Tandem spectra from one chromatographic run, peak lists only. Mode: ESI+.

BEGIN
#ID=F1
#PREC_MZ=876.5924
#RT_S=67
Ion m/z|intensity
184.0798|100
350.2643|67
422.7068|67
426.4917|67
743.8910|67
752.5597|67
821.6128|67
194.9929|33
214.2156|33
219.8428|33
231.1857|33
244.1296|33
248.0915|33
248.7427|33
260.8990|33
265.1268|33
273.7775|33
294.0709|33
END

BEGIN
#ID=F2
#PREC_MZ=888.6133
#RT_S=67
Ion m/z|intensity
184.0798|100
186.0873|15
275.2841|15
876.6539|15
881.5125|15
172.0235|7
185.0898|7
185.9340|7
207.9799|7
227.2283|7
232.8319|7
241.1153|7
262.0466|7
266.8275|7
269.9033|7
277.1784|7
286.1408|7
298.9374|7
END

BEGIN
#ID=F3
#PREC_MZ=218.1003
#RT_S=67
Ion m/z|intensity
145.0807|100
118.0679|7
144.0853|4
147.0577|4
END

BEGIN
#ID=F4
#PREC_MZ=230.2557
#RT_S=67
Ion m/z|intensity
44.0497|100
43.0545|30
57.0724|30
62.0608|30
86.0990|30
145.0790|30
157.0751|30
171.0644|30
202.0997|30
212.2413|30
54.0040|15
55.8916|15
66.8978|15
71.0928|15
72.0833|15
79.9308|15
84.0303|15
85.9960|15
END

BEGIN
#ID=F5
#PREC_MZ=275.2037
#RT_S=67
Ion m/z|intensity
88.0781|100
257.2749|83
106.0892|70
70.0668|46
57.0714|30
89.0807|30
107.0932|26
102.0933|25
43.0554|16
71.0881|14
58.0759|12
72.0905|12
103.0968|11
231.2604|10
44.0497|8
41.0389|6
42.0343|5
85.1017|5
END

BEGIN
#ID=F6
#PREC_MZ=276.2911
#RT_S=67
Ion m/z|intensity
276.2898|100
88.0767|16
258.2790|14
257.2772|14
89.0820|10
106.0877|9
70.0656|8
107.0903|6
57.0735|6
102.0947|4
108.0933|4
71.0715|4
103.0983|4
58.0748|4
117.0713|3
84.0832|3
43.0554|3
90.0796|2
END

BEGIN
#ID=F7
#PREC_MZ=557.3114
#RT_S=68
Ion m/z|intensity
276.2922|100
385.2885|53
258.2768|30
293.2447|22
117.0728|15
177.1222|15
251.1912|15
352.6934|15
451.2224|15
135.1084|7
147.1208|7
156.0569|7
161.1416|7
173.0183|7
175.1210|7
180.8222|7
183.2036|7
183.8167|7
END

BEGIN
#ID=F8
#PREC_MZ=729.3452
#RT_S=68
Ion m/z|intensity
184.0778|100
185.0859|16
86.0977|7
575.5166|6
END

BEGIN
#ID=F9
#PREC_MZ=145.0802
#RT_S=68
Ion m/z|intensity
62.9307|100
91.0559|41
118.0709|41
44.0506|31
145.0824|31
102.0549|21
103.9576|21
131.9708|21
60.0153|10
68.0557|10
69.0739|10
69.8940|10
70.0056|10
71.0667|10
72.0439|10
73.0170|10
77.0436|10
77.9331|10
END

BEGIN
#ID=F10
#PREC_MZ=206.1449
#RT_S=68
Ion m/z|intensity
76.0771|100
58.0684|53
57.0342|40
59.0503|40
74.0280|40
95.0509|40
41.0407|27
43.0241|27
55.0563|27
56.0146|27
67.0577|27
84.0497|27
85.0641|27
103.0754|27
122.0670|27
130.0726|27
131.8901|27
170.1246|27
END

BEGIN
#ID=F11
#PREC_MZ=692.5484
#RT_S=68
Ion m/z|intensity
184.0778|100
692.5447|45
END

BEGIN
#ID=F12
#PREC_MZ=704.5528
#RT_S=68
Ion m/z|intensity
184.0797|100
704.5533|63
END

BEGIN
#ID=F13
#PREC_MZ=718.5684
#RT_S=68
Ion m/z|intensity
184.0797|100
718.5701|79
704.5570|6
END

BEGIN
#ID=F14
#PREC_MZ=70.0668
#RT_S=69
Ion m/z|intensity
70.0680|100
43.0536|67
68.0534|67
41.0956|33
42.5717|33
45.9987|33
48.5838|33
62.8204|33
63.1662|33
40.0572|29
42.0334|29
46.9954|29
48.0455|29
48.9115|29
49.0777|29
53.0140|29
56.9366|29
57.0926|29
END

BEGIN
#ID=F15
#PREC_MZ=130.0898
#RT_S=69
Ion m/z|intensity
70.0668|100
END

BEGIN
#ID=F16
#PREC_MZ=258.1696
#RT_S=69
Ion m/z|intensity
70.0680|100
144.0853|26
130.0677|5
139.0921|5
END

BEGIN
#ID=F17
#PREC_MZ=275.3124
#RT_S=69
Ion m/z|intensity
257.2749|100
88.0780|96
106.0892|80
89.0820|45
70.0668|40
57.0703|36
107.0932|27
43.0554|25
102.0933|24
71.0703|20
231.2604|13
103.0968|12
58.0737|10
72.0905|8
85.1056|7
44.0524|7
42.0352|4
41.0407|4
END

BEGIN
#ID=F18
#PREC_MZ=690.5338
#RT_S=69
Ion m/z|intensity
549.5029|100
184.0778|58
690.5268|39
547.4952|35
78.0100|7
548.5085|7
143.8526|4
144.0145|4
155.1803|4
158.8998|4
166.8411|4
169.8717|4
171.0368|4
186.8164|4
194.8123|4
195.1498|4
212.8170|4
260.8534|4
END

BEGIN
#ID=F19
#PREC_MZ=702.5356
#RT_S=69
Ion m/z|intensity
184.0797|100
702.5328|37
561.5034|13
END

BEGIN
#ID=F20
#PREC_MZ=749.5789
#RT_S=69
Ion m/z|intensity
184.0816|100
185.0859|31
702.5254|17
186.0872|10
219.2492|7
239.1595|7
386.2905|7
403.4533|7
561.4867|7
577.5446|7
155.9762|3
164.0518|3
187.0201|3
190.8468|3
199.9318|3
204.8320|3
210.0909|3
214.0860|3
END

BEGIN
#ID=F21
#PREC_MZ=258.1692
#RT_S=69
Ion m/z|intensity
70.0680|100
144.0803|45
41.0389|11
51.9856|7
58.0652|7
73.0494|7
104.1082|7
117.0743|7
187.1124|7
224.8827|7
241.0824|7
45.0354|4
47.0628|4
49.0177|4
67.0542|4
71.0490|4
72.0869|4
81.0694|4
END

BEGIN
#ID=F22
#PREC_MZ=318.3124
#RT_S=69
Ion m/z|intensity
256.2728|100
318.3134|86
88.0767|24
102.0918|15
70.0656|13
300.2995|11
END

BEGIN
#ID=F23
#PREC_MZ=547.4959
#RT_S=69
Ion m/z|intensity
547.4985|100
153.0066|24
261.0237|24
67.0577|16
135.1231|16
181.8953|16
197.0628|16
237.2313|16
367.8951|16
183.8967|8
184.0835|8
186.9759|8
221.8121|8
224.8111|8
225.2369|8
226.9592|8
230.8417|8
237.7467|8
END

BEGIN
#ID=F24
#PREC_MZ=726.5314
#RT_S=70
Ion m/z|intensity
726.5334|100
184.0797|33
667.4494|9
585.5156|9
543.4547|7
547.4952|4
87.0706|3
99.0729|3
104.1110|3
146.9862|3
298.1432|3
451.8884|3
521.4592|3
672.8666|3
673.9680|3
211.2332|1
240.0819|1
241.8949|1
END

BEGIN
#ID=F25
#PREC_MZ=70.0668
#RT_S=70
Ion m/z|intensity
70.0668|100
68.0523|18
40.7657|12
42.0352|12
41.0398|6
43.0554|6
47.5733|6
49.9887|6
53.0131|6
58.2828|6
58.9143|6
62.6045|6
65.3130|6
67.3723|6
41.9287|5
43.9322|5
44.0534|5
45.0741|5
END

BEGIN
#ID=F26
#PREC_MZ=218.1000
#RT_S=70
Ion m/z|intensity
145.0824|100
118.0664|12
END

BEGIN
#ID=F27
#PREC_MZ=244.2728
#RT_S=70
Ion m/z|intensity
130.0678|100
58.0652|40
76.0783|25
57.0693|19
145.0791|19
43.0564|12
44.0497|12
69.0728|12
74.0232|12
95.0907|12
97.0674|12
112.0550|12
117.0577|12
144.0719|12
171.9516|12
199.0784|12
226.2506|12
55.0553|6
END

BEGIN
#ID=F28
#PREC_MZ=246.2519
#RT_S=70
Ion m/z|intensity
88.0781|100
246.2510|94
228.2378|52
71.0869|49
106.0892|41
70.0657|34
43.0573|25
57.0714|20
102.0947|16
136.0690|16
202.2177|12
44.0497|8
58.9942|8
75.9350|8
81.0707|8
84.0871|8
85.1018|8
87.0287|8
END

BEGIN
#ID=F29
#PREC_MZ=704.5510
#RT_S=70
Ion m/z|intensity
184.0798|100
704.5499|65
END

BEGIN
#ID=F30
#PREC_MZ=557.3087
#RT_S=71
Ion m/z|intensity
385.2887|100
311.2548|18
293.2376|14
129.0584|11
247.0677|11
67.0543|8
81.0681|8
91.0560|8
93.0719|8
131.0876|8
133.1034|8
155.0229|8
173.0295|8
213.1740|8
229.0538|8
269.2364|8
95.0893|5
97.1090|5
END

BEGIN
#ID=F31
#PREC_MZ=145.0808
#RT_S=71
Ion m/z|intensity
62.9296|100
145.0808|49
118.0695|43
91.0574|22
128.0562|16
103.9592|11
117.0608|11
100.0785|9
43.0536|6
69.0016|6
70.0292|6
85.0759|6
116.0639|6
131.9677|6
END

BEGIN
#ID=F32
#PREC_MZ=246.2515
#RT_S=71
Ion m/z|intensity
246.2533|100
88.0781|62
106.0893|36
70.0657|29
228.2421|29
57.0704|26
43.0545|20
102.0934|20
85.1031|16
71.0869|15
136.0674|7
41.0389|5
87.0275|5
142.1621|5
202.2258|5
42.0352|3
44.0488|3
45.0336|3
END

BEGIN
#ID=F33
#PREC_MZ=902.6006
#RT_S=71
Ion m/z|intensity
902.6048|100
847.6213|62
603.5609|47
184.0799|31
188.0557|31
232.9628|31
241.2791|31
244.8395|31
402.7257|31
426.7938|31
427.3921|31
462.1699|31
478.8287|31
620.4539|31
675.2170|31
681.6082|31
708.3828|31
722.6791|31
END

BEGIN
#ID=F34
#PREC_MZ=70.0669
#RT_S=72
Ion m/z|intensity
70.0669|100
40.0323|10
40.8779|10
44.0357|10
45.5879|10
48.1187|10
50.2913|10
50.7828|10
51.1158|10
53.0151|10
58.3322|10
60.3490|10
61.0388|10
65.5438|10
65.8947|10
68.0511|10
42.0370|8
43.0582|8
END

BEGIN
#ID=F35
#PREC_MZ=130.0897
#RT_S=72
Ion m/z|intensity
70.0669|100
END

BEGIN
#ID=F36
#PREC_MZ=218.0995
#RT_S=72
Ion m/z|intensity
145.0791|100
70.0669|93
118.0680|25
147.0579|6
77.0387|5
68.0523|3
74.0281|3
86.9921|3
91.0547|3
119.0887|3
130.0679|3
END

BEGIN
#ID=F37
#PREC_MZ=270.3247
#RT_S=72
Ion m/z|intensity
270.3284|100
145.0825|17
43.0499|9
110.1295|9
114.0274|9
117.0638|9
127.9592|9
129.1543|9
133.8975|9
136.0543|9
147.0494|9
149.0500|9
156.0465|9
169.9726|9
186.9684|9
195.1265|9
208.1117|9
209.1957|9
END

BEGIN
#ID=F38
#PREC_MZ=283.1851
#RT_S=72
Ion m/z|intensity
89.0622|100
132.0323|67
270.3261|67
42.9854|33
45.0345|33
47.0706|33
68.9094|33
69.0728|33
71.0751|33
84.0923|33
111.0472|33
114.9628|33
119.0887|33
123.0675|33
124.0329|33
130.0727|33
131.1424|33
131.8773|33
END

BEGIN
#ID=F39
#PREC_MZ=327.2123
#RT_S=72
Ion m/z|intensity
98.9862|100
122.0764|11
293.1704|11
100.9323|7
123.0847|7
87.0471|4
93.0801|4
123.8358|4
124.0893|4
140.0869|4
144.0214|4
152.0695|4
175.0040|4
178.9883|4
187.0645|4
188.9916|4
193.0823|4
196.0994|4
END

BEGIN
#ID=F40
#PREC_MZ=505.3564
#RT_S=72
Ion m/z|intensity
130.0903|100
70.0633|31
376.2802|20
98.9821|10
103.8918|10
118.0451|10
126.1217|10
133.0856|10
152.9616|10
155.8324|10
157.0699|10
187.2318|10
229.1177|10
234.9663|10
239.8100|10
241.0979|10
289.7155|10
322.7572|10
END

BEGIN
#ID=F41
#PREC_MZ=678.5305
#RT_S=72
Ion m/z|intensity
184.0799|100
678.5297|80
130.0903|40
48.0456|20
89.0449|20
99.8536|20
111.1257|20
123.0301|20
148.1250|20
176.1922|20
182.8616|20
199.2312|20
227.9662|20
330.2969|20
336.9736|20
341.6957|20
357.7129|20
362.0586|20
END

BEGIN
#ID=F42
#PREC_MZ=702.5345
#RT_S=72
Ion m/z|intensity
184.0799|100
702.5335|68
561.5039|13
492.3339|4
547.4990|4
676.8321|4
678.5553|4
END

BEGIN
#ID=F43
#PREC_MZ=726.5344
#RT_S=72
Ion m/z|intensity
726.5417|100
184.0837|40
702.5335|34
667.4683|31
543.4650|11
561.5073|11
380.2764|8
585.5298|8
703.7074|8
63.0099|4
74.0704|4
78.9750|4
86.0978|4
115.8959|4
134.1448|4
194.1403|4
211.2191|4
230.9423|4
END

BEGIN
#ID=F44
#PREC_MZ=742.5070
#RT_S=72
Ion m/z|intensity
601.5497|100
184.0760|89
726.5417|44
667.4719|16
86.1004|10
600.5195|10
683.4881|10
64.9705|5
104.1040|5
122.8649|5
190.0286|5
193.1058|5
245.8191|5
256.7299|5
257.8774|5
285.0674|5
287.1093|5
296.7111|5
END

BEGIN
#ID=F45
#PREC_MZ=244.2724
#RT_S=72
Ion m/z|intensity
244.2748|100
58.0674|47
130.0712|46
76.0772|31
57.0725|13
72.0846|11
226.2677|11
43.0573|8
71.0882|8
41.0380|5
59.9186|5
74.0257|5
95.0894|5
105.0742|5
121.0646|5
144.0738|5
145.0538|5
212.0656|5
END

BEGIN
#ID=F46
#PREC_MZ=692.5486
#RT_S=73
Ion m/z|intensity
184.0800|100
692.5458|52
END

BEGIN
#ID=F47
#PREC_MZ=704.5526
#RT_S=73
Ion m/z|intensity
184.0800|100
704.5544|70
END

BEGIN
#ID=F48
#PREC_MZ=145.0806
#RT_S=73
Ion m/z|intensity
62.9319|100
118.0696|48
91.0574|25
131.9694|25
44.0507|16
77.0412|16
43.0149|8
46.0312|8
54.9126|8
57.0513|8
67.0474|8
68.0477|8
68.9993|8
71.0597|8
72.0739|8
82.0048|8
83.0517|8
89.9517|8
END

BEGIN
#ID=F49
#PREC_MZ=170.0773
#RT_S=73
Ion m/z|intensity
170.0754|100
116.0534|56
143.0651|54
93.0584|25
153.0521|23
89.0423|10
92.0498|10
72.0810|7
82.0468|7
101.0157|7
117.0669|7
128.0626|7
134.0619|7
138.8157|7
142.0650|7
154.0482|7
155.0913|7
41.0407|3
END

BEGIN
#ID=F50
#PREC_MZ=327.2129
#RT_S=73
Ion m/z|intensity
98.9877|100
123.0785|6
251.0468|6
89.0609|4
113.1214|4
122.0796|4
175.0004|4
211.1252|4
215.0229|4
233.0444|4
243.1625|4
293.1826|4
END

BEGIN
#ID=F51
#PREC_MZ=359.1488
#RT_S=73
Ion m/z|intensity
243.0945|100
117.0608|60
269.1007|60
71.0491|40
73.0279|40
189.1289|40
198.0686|40
254.9049|40
285.1079|40
289.2805|40
308.0822|40
342.1169|40
121.0182|20
122.1231|20
134.8767|20
137.0546|20
146.0644|20
153.1547|20
END

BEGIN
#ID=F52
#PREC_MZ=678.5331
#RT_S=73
Ion m/z|intensity
184.0762|100
678.5264|55
221.1473|9
537.4896|9
540.1418|9
558.0562|9
171.0187|5
178.8888|5
184.9084|5
190.8277|5
200.1289|5
205.2247|5
207.8078|5
221.8187|5
234.2173|5
235.0763|5
235.7339|5
238.9448|5
END

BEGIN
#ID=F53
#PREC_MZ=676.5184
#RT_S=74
Ion m/z|intensity
184.0779|100
535.4806|19
212.8992|13
314.1650|13
169.9249|6
207.0344|6
221.1387|6
226.8111|6
227.1965|6
232.2918|6
253.2715|6
254.1490|6
256.7253|6
261.9101|6
266.0085|6
274.0310|6
300.9673|6
301.0698|6
END

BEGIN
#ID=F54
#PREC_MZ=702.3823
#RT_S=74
Ion m/z|intensity
184.0798|100
561.5070|9
549.5131|6
END

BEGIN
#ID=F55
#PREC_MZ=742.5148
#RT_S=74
Ion m/z|intensity
601.5425|100
184.0817|71
702.5332|22
683.4253|9
561.5136|5
600.5261|5
86.1017|3
120.0984|3
125.1215|3
162.9611|3
249.0997|3
260.7469|3
523.0203|3
559.4874|3
599.4899|3
632.6462|3
740.2654|3
END

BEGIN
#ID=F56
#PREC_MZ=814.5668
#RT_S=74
Ion m/z|intensity
184.0817|100
673.5598|25
601.5425|25
742.5729|16
755.5543|13
757.5760|10
125.0036|7
168.1708|7
185.0860|7
226.9233|7
317.8675|7
356.2364|7
418.9588|7
559.4874|7
625.5118|7
683.4327|7
740.7052|7
771.0814|7
END

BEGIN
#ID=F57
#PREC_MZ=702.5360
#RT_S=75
Ion m/z|intensity
184.0798|100
702.5332|66
561.5136|12
END

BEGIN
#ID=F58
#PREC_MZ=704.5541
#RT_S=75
Ion m/z|intensity
184.0798|100
704.5536|72
END

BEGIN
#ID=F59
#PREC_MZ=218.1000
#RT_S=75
Ion m/z|intensity
145.0822|100
147.0576|16
118.0724|13
146.0674|10
65.0395|5
91.0585|5
95.0864|5
130.0741|5
157.0750|5
173.0811|5
END

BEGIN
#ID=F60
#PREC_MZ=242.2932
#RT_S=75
Ion m/z|intensity
242.2948|100
145.0805|45
93.0677|22
157.0802|22
40.9201|11
43.0526|11
44.0515|11
45.0373|11
46.0693|11
48.8987|11
57.0692|11
69.0680|11
70.0303|11
71.0892|11
92.9118|11
119.0839|11
120.0813|11
143.0832|11
END

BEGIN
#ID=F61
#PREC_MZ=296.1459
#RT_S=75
Ion m/z|intensity
164.0949|100
150.0793|32
87.0470|22
149.0292|18
59.0524|9
121.0551|9
136.0688|9
242.2883|9
250.1607|9
45.0288|4
55.0156|4
57.0724|4
69.0330|4
71.0347|4
85.0628|4
89.0620|4
90.0488|4
94.0655|4
END

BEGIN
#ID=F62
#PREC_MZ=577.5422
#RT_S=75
Ion m/z|intensity
577.5407|100
95.0864|19
137.1332|11
57.0703|8
61.0639|8
71.0856|8
81.0693|8
83.0873|8
85.1068|8
109.1008|8
111.1166|8
164.0931|8
239.2441|8
247.2529|8
386.7958|8
482.8989|8
140.0816|4
146.0657|4
END

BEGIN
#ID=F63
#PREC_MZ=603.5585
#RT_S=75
Ion m/z|intensity
577.5374|100
265.2569|60
69.0680|40
81.0706|40
95.0878|40
97.1047|40
111.1166|40
121.1076|40
123.1188|40
247.2596|40
135.1213|20
137.1316|20
145.0856|20
149.1339|20
153.1369|20
165.1714|20
167.0952|20
169.1598|20
END

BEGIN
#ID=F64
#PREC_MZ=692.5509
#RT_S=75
Ion m/z|intensity
184.0795|100
692.5551|45
603.5633|4
END

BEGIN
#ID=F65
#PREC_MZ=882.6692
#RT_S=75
Ion m/z|intensity
184.0814|100
692.5441|20
86.0976|4
171.1341|4
185.0896|4
325.2813|4
350.2690|4
535.5059|4
741.5995|4
832.1309|4
END

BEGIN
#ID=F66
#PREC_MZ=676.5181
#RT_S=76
Ion m/z|intensity
184.0795|100
676.5238|20
535.4961|16
END

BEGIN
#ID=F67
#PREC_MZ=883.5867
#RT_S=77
Ion m/z|intensity
184.0778|100
185.0802|9
END

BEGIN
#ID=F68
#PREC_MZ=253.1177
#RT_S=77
Ion m/z|intensity
57.0693|100
95.0522|100
236.0811|100
123.0518|50
136.0657|50
151.0572|50
157.0768|50
196.0658|50
225.1061|50
166.0958|43
166.8792|43
168.0978|43
168.9662|43
169.1727|43
173.9142|43
174.0477|43
175.1191|43
176.1136|43
END

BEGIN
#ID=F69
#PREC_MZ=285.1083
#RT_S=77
Ion m/z|intensity
214.1065|100
242.1069|50
40.9174|33
159.0965|33
171.0938|33
186.1121|33
47.0060|17
69.0331|17
85.0252|17
111.0442|17
113.0928|17
121.0629|17
136.0706|17
149.0653|17
152.1993|17
156.0657|17
157.1085|17
185.1069|17
END

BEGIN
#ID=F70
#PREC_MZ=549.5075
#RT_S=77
Ion m/z|intensity
549.5128|100
57.0714|13
97.1006|13
111.9449|13
135.1214|13
199.2230|13
211.2066|13
239.2529|13
375.3317|13
49.0059|7
67.0600|7
70.9081|7
95.0838|7
109.1126|7
111.1182|7
137.1350|7
149.1340|7
153.1666|7
END

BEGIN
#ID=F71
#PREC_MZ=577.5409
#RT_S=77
Ion m/z|intensity
577.5378|100
95.0892|10
265.2617|10
81.0694|8
83.0874|8
57.0714|6
69.0716|6
123.1204|6
239.2464|6
61.0596|4
71.0892|4
97.0992|4
99.1232|4
109.1052|4
121.1015|4
135.1214|4
141.1650|4
163.1530|4
END

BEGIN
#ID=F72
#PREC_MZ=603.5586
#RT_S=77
Ion m/z|intensity
603.5499|100
577.5479|14
109.1023|11
265.2617|11
83.0887|8
97.1061|8
81.0706|5
95.0865|5
153.1318|5
224.1141|5
247.2531|5
149.1374|3
160.8206|3
161.8488|3
173.0035|3
177.1166|3
203.9459|3
210.0236|3
END

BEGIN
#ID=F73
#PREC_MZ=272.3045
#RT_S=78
Ion m/z|intensity
75.0266|100
71.0857|54
57.0725|47
272.3051|29
43.0564|23
58.0673|18
62.0619|18
104.0752|18
212.2455|18
44.0515|12
54.9751|12
85.1095|12
87.0431|12
117.0744|12
149.1358|12
214.0943|12
230.1654|12
254.2386|12
END

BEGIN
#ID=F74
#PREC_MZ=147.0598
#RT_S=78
Ion m/z|intensity
91.0573|100
64.9297|75
119.0641|75
84.0471|50
133.9641|50
48.0007|25
55.0511|25
65.0419|25
70.9164|25
78.0373|25
92.0564|25
102.0351|25
104.0680|25
105.9575|25
117.0622|25
120.0461|25
129.9861|25
147.0629|25
END

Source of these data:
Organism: Homo sapiens
Mass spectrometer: ABI Sciex 6600 TripleTOF
Study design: Untargeted metabolomics of MCF-7 breast cancer cells comparing control cells with YEATS4 knockdown cells. The study tests how this histone crotonylation reader affects fatty acid metabolism. Pooled QC samples were also run.
Genotype: wild type
Material: breast cancer cells
Strain: MCF-7
Run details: chromatography: Reversed phase; ACQUITY UPLC BEH Amide (100 x 2.1mm,1.7um)
Study: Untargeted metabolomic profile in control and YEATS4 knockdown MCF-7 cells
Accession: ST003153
